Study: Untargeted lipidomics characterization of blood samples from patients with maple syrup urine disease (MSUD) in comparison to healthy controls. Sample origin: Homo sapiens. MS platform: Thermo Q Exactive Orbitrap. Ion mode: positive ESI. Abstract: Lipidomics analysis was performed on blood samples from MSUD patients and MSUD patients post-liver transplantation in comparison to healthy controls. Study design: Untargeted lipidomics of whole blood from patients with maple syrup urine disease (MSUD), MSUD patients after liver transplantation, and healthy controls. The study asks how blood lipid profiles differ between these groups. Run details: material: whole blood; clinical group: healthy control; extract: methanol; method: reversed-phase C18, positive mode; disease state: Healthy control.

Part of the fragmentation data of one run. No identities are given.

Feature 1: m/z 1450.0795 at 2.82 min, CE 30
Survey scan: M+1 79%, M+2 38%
strong (>30%): 184.0734
weak (<5%): 112.1046 124.9995 300.8480 636.6341

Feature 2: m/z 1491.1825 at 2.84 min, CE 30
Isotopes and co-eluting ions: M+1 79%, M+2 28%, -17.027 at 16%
strong (>30%): 184.0735
weak (<5%): 125.0002 760.5828

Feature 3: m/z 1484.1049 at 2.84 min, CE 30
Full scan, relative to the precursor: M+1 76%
strong (>30%): 184.0734
weak (<5%): 125.0001 760.5836

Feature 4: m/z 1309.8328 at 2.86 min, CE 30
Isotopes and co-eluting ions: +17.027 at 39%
strong (>30%): 262.2525 264.2683
medium (5-30%): 126.0554 144.0654 186.0767 197.2408 204.0870 236.2366 250.2522 280.2628 584.5699 586.5931 602.5856 784.8575

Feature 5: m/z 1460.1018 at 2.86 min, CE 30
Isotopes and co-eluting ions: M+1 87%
strong (>30%): 184.0734
weak (<5%): 107.1163 257.0066 429.7545 577.5177 959.7484

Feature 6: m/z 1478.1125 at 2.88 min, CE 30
strong (>30%): 184.0734
medium (5-30%): 125.0002
weak (<5%): 760.5875

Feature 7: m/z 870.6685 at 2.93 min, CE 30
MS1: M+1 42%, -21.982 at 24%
strong (>30%): 184.0735
medium (5-30%): 86.0972
weak (<5%): 70.9412 125.0006 179.9888 389.0805 559.0931

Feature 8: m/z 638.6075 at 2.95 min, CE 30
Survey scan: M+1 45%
strong (>30%): 102.1283 283.2632 311.2944
medium (5-30%): 474.5090 584.5350 638.6019

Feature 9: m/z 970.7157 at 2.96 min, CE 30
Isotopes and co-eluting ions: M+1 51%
strong (>30%): 264.2683
medium (5-30%): 252.2685 262.2532 282.2790 610.5874 628.6008 714.3619 966.9226
weak (<5%): 68.9433 81.0703 93.8856 145.9452 148.0120

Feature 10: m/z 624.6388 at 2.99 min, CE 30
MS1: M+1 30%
strong (>30%): 88.1130
medium (5-30%): 91.5523 387.6487
weak (<5%): 50.1927 50.3722 55.1660 59.0615 61.8542 67.3254 74.3341 134.8003 247.9334

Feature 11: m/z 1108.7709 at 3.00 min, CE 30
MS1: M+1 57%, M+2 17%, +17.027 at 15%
strong (>30%): 264.2688
medium (5-30%): 236.2375 252.2680 282.2788 604.6052
weak (<5%): 167.9367 167.9523 240.9743 264.2974 340.3570 586.5876 600.5921 714.6460

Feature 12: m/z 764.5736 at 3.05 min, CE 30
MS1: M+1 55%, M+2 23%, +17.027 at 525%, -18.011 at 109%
strong (>30%): 102.1283
medium (5-30%): 184.0737 185.0781 520.1968 521.7338
weak (<5%): 103.1211 104.9108 156.8934 312.8522

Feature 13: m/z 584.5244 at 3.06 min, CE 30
strong (>30%): 75.2796 91.5519 106.8078 235.6772 345.8188 352.6422 559.1943
medium (5-30%): 54.5928 57.6900 75.3336 80.4278 89.8931

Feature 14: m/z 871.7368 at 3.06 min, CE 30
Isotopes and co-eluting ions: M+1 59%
strong (>30%): 184.0735
medium (5-30%): 86.0974
weak (<5%): 125.0001

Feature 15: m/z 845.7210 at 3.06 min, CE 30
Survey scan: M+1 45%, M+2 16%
strong (>30%): 184.0735
medium (5-30%): 86.0973

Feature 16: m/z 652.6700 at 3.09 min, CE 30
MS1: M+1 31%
strong (>30%): 88.1129
medium (5-30%): 91.5545

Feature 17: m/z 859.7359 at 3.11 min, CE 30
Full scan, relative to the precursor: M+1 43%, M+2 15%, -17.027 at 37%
strong (>30%): 184.0735
weak (<5%): 86.0974 814.8126

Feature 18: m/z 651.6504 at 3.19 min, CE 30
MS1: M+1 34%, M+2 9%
strong (>30%): 59.0614
weak (<5%): 126.1152 144.1005 207.0903 264.2682 264.9441 319.6915 392.0851 536.8968

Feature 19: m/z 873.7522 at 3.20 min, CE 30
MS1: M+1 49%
strong (>30%): 184.0736
medium (5-30%): 66.0951 106.8817 253.8294 535.3486 657.6475

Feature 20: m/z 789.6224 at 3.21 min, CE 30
strong (>30%): 184.0734
medium (5-30%): 86.0971 185.0770
weak (<5%): 124.9996 608.4821

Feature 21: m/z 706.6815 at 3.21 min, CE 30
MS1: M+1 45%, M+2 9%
strong (>30%): 59.0614

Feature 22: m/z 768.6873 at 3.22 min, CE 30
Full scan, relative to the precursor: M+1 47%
strong (>30%): 88.1129
weak (<5%): 71.0865 144.9459 147.8343 184.0724 204.9398 226.9827 517.2043 569.9207 604.5916 634.7446

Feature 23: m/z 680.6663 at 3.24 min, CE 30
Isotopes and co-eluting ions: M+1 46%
strong (>30%): 59.0615
medium (5-30%): 88.1128
weak (<5%): 59.0819 116.9933 200.8017 298.0718 369.2026 399.9075

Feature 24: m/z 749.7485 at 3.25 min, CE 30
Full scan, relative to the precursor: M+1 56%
strong (>30%): 102.1283
medium (5-30%): 88.1129 184.0733 359.9255

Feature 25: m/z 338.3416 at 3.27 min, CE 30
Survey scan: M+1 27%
strong (>30%): 69.0710 71.0865 83.0863 97.1019 114.0920 338.3414
medium (5-30%): 62.0553 85.1019 95.0862 100.0760 111.0810 123.1171 147.9718 205.8050 248.2975 303.3061

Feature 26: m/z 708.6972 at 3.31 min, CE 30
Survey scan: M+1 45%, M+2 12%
strong (>30%): 59.0614
weak (<5%): 71.0864 81.0705 95.0859 123.1176 411.3459 519.4424 638.9868

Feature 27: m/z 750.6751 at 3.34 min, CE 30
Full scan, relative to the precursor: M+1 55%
strong (>30%): 88.1129

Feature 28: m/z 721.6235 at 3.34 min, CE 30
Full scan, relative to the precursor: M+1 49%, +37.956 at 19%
strong (>30%): 59.0614
medium (5-30%): 88.1128

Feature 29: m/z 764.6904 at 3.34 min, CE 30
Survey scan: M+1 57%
strong (>30%): 102.1283
weak (<5%): 60.0818

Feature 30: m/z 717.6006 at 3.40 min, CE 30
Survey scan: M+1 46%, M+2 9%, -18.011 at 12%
strong (>30%): 717.5997
medium (5-30%): 85.1022 127.0002 184.0759 240.1883 256.8540 316.1475 332.3517

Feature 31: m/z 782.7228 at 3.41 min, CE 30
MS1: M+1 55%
strong (>30%): 88.1129 184.0737
weak (<5%): 62.0445 86.0973 150.8144 200.8765 325.0093 381.8774 401.1582 415.9290 415.9951 434.4561

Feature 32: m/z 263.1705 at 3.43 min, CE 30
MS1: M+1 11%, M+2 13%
strong (>30%): 119.0192 137.0295 161.0659 179.0768
medium (5-30%): 67.9595 101.0090 116.0716 143.0560 152.0985 160.0448 161.0407 179.0527 203.1133 241.1374

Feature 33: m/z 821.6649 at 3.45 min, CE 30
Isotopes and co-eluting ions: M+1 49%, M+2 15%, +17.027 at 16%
strong (>30%): 95.0863 821.6631
medium (5-30%): 96.9068 145.9614 184.0750 244.7472 245.1106 291.2245 341.0178 481.2642 519.4360 621.4836

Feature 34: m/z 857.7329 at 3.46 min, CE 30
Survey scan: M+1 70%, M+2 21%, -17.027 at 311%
strong (>30%): 137.0783 184.0737 542.8207 665.0971

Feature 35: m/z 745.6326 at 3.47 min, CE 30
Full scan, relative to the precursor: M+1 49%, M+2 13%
strong (>30%): 56.0361 57.0711 100.9611 111.0756 184.0741 234.8624 671.3147 745.6334

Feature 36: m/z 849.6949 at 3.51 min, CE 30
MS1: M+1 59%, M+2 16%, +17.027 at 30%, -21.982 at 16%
strong (>30%): 446.8352 849.6926
medium (5-30%): 95.0861 121.1404 192.2304 263.7401 285.3038 381.8968 452.4041 501.9866

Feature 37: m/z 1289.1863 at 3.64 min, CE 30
strong (>30%): 369.3530
medium (5-30%): 161.1327 172.9958 242.0162 308.2017 403.9422 531.4811 630.0707 638.8040

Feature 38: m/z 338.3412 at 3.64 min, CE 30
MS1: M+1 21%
strong (>30%): 57.0709 69.0704 71.0867 83.0863 85.1018 95.0865 97.1018 121.1013 135.1172 256.2646 307.7867 338.3411

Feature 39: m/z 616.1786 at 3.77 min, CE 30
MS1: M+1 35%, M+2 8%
strong (>30%): 51.9936 186.0315 265.0869 304.3136 371.6758 379.1728 409.4495 588.5326

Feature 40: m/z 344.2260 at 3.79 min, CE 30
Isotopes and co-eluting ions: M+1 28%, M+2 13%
strong (>30%): 284.2950
weak (<5%): 88.0763 88.1130 106.9115 165.8138 241.2346 284.3260

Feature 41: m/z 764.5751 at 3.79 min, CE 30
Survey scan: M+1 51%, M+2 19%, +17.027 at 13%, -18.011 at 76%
strong (>30%): 102.1286
medium (5-30%): 54.9545 90.9354 93.9621 115.9186 249.0597 275.8340 333.3628 373.2791 411.3077 423.1237

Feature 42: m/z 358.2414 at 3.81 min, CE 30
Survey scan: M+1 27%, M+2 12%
strong (>30%): 55.1057 91.5506 91.5566 96.6745 130.8544 132.9858 147.1626 231.7217

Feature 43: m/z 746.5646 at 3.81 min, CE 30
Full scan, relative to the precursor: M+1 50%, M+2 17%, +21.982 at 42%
strong (>30%): 91.5518 104.3318 130.5058 166.4962 232.4839 359.6891
medium (5-30%): 63.4222 66.2503

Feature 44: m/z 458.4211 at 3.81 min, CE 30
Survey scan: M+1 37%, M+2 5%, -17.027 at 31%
strong (>30%): 88.1130
medium (5-30%): 59.0613 65.0932 273.8413

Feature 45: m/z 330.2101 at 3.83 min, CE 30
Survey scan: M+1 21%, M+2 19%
strong (>30%): 51.9082 98.8922 98.9844 107.9732

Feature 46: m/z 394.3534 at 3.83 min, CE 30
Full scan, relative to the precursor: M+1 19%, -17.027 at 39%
strong (>30%): 57.0712 89.0605 89.9151 91.0054 99.0654 133.0862 195.1225 199.0635 209.1185 299.7778 308.2906

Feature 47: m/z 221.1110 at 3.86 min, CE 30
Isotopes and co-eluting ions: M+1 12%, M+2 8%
strong (>30%): 221.1111
medium (5-30%): 113.0238 166.9202 182.9380

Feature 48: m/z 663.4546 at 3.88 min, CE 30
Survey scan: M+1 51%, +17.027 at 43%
strong (>30%): 133.8526 157.8640 394.6978 495.2585 650.2398

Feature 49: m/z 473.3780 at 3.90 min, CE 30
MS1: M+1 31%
strong (>30%): 88.1127 91.5523 102.1284
medium (5-30%): 56.1712 72.9795 76.6862 78.8653 92.3447 103.7969 241.7099 254.3832 315.5241

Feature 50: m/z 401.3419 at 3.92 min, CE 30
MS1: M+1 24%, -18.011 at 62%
strong (>30%): 343.6829 401.3406
medium (5-30%): 71.9540 232.7746 233.2124 269.1989 284.9529 309.0764 337.1618

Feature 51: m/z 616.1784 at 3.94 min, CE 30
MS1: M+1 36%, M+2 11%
strong (>30%): 58.0025 67.0445 229.8930 290.9175 364.3893 393.2842

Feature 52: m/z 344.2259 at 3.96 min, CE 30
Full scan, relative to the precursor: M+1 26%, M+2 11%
strong (>30%): 284.2950
medium (5-30%): 284.3275
weak (<5%): 88.0766 151.0943 161.1729 241.2357 285.9086

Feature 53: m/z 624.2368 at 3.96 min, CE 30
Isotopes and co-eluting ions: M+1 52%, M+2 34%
strong (>30%): 225.0439 239.0950 299.0611 439.2362 545.9680
medium (5-30%): 74.9393 102.1283 122.8583 302.3705 316.6944 392.2935

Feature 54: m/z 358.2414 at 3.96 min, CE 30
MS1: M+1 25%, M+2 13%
strong (>30%): 91.5508 91.5571 212.6009 271.4471
medium (5-30%): 60.5459 68.9740 75.6814 89.7447 94.7857 108.1462 139.9897 154.3230 193.4828 293.5115

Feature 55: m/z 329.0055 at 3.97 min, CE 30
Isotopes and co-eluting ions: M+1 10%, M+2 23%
strong (>30%): 98.9849
medium (5-30%): 102.1281 104.0087 133.1034 137.0357 161.8977 204.1383

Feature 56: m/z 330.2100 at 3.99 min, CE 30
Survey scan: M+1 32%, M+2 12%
strong (>30%): 87.1199 98.0274 111.9141 120.9639 149.8113 163.9253 200.0617 211.0533 262.3161 287.7282 295.7513

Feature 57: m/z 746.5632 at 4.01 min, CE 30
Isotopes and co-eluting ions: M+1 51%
strong (>30%): 55.0809 62.9709 102.0812 184.0744 453.0275

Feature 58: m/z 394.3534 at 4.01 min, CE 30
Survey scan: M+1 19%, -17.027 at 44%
strong (>30%): 89.0604 133.0852 209.1174 270.2148

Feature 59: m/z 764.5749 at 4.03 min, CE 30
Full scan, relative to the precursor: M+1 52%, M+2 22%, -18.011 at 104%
strong (>30%): 102.1282
medium (5-30%): 185.1591 555.5127 620.4917 699.5656

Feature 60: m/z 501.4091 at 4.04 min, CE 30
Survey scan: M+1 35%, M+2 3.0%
strong (>30%): 88.1129 102.1284
medium (5-30%): 91.5521
weak (<5%): 58.5965 69.1166 76.7410 78.4037 80.1365 81.4869 85.5039 91.5571 93.7821 124.4852 140.4510 140.7948 150.2279 155.5066 229.9807 332.6358

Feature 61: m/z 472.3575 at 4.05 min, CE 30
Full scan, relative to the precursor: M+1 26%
strong (>30%): 59.0613 88.1129 102.1284 404.4503
medium (5-30%): 76.0883 80.0136

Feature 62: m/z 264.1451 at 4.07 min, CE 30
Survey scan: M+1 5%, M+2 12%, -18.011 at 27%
strong (>30%): 53.9779 82.0046 116.0532 126.0194 162.0424 172.0983 172.1149 180.0780

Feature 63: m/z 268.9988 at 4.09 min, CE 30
strong (>30%): 104.9929 223.1809
medium (5-30%): 50.9022 69.0702 149.0243
